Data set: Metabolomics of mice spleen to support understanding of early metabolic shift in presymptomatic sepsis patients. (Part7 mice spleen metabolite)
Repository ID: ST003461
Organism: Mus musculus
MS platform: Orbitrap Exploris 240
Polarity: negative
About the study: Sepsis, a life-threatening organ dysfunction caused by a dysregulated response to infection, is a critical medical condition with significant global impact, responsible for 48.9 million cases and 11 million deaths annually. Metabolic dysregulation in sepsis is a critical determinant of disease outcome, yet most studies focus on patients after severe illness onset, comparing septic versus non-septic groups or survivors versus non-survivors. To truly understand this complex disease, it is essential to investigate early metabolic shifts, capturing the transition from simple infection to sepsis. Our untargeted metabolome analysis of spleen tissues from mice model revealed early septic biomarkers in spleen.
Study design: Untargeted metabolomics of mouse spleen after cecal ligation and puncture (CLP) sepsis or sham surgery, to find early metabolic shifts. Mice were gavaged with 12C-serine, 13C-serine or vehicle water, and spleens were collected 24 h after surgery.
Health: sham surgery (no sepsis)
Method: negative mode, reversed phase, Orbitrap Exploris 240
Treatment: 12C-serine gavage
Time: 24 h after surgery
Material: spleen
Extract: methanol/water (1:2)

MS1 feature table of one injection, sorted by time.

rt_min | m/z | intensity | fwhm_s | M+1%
7.44 | 309.101 | 4.3e5 | 3 | 13
7.44 | 251.129 | 6.4e4 | 3 | -
7.44 | 243.171 | 5.9e4 | 3 | -
7.46 | 300.026 | 1.9e5 | 3 | -
7.46 | 415.954 | 1.4e5 | 3 | 33
7.46 | 431.030 | 1.3e5 | 3 | 29
7.46 | 301.023 | 1.2e5 | 4 | -
7.47 | 514.307 | 1.0e5 | 3 | -
7.47 | 386.230 | 5.8e4 | 3 | -
7.50 | 201.113 | 4.8e5 | 3 | -
7.50 | 165.979 | 2.1e5 | 3 | -
7.50 | 159.103 | 6.1e4 | 3 | -
7.51 | 241.039 | 1.0e5 | 3 | -
7.51 | 935.495 | 1.0e5 | 3 | 118
7.51 | 951.164 | 8.7e4 | 3 | 96
7.51 | 287.045 | 8.1e4 | 3 | -
7.52 | 168.103 | 7.2e4 | 3 | -
7.54 | 185.118 | 8.2e4 | 4 | -
7.54 | 269.085 | 6.0e4 | 3 | -
7.55 | 228.161 | 2.6e5 | 3 | -
7.55 | 188.951 | 7.7e4 | 3 | -
7.55 | 294.065 | 6.9e4 | 3 | -
7.55 | 144.962 | 6.1e4 | 3 | -
7.57 | 417.213 | 8.3e4 | 3 | -
7.58 | 250.976 | 3.0e5 | 3 | -
7.58 | 134.987 | 1.5e5 | 3 | -
7.58 | 152.035 | 8.0e4 | 3 | -
7.60 | 345.155 | 1.1e5 | 3 | -
7.60 | 287.150 | 6.1e4 | 3 | -
7.61 | 159.103 | 5.9e4 | 4 | -
7.63 | 309.102 | 3.4e5 | 3 | 13
7.64 | 291.070 | 1.3e5 | 3 | -
7.64 | 221.082 | 7.6e4 | 3 | -
7.65 | 614.414 | 4.2e5 | 3 | 32
7.65 | 604.385 | 3.8e5 | 3 | 30
7.65 | 568.408 | 3.6e5 | 3 | 37
7.65 | 631.404 | 3.4e5 | 3 | 36
7.65 | 627.391 | 2.5e5 | 3 | 26
7.67 | 299.198 | 3.8e5 | 3 | -
7.67 | 431.229 | 2.2e5 | 3 | 28
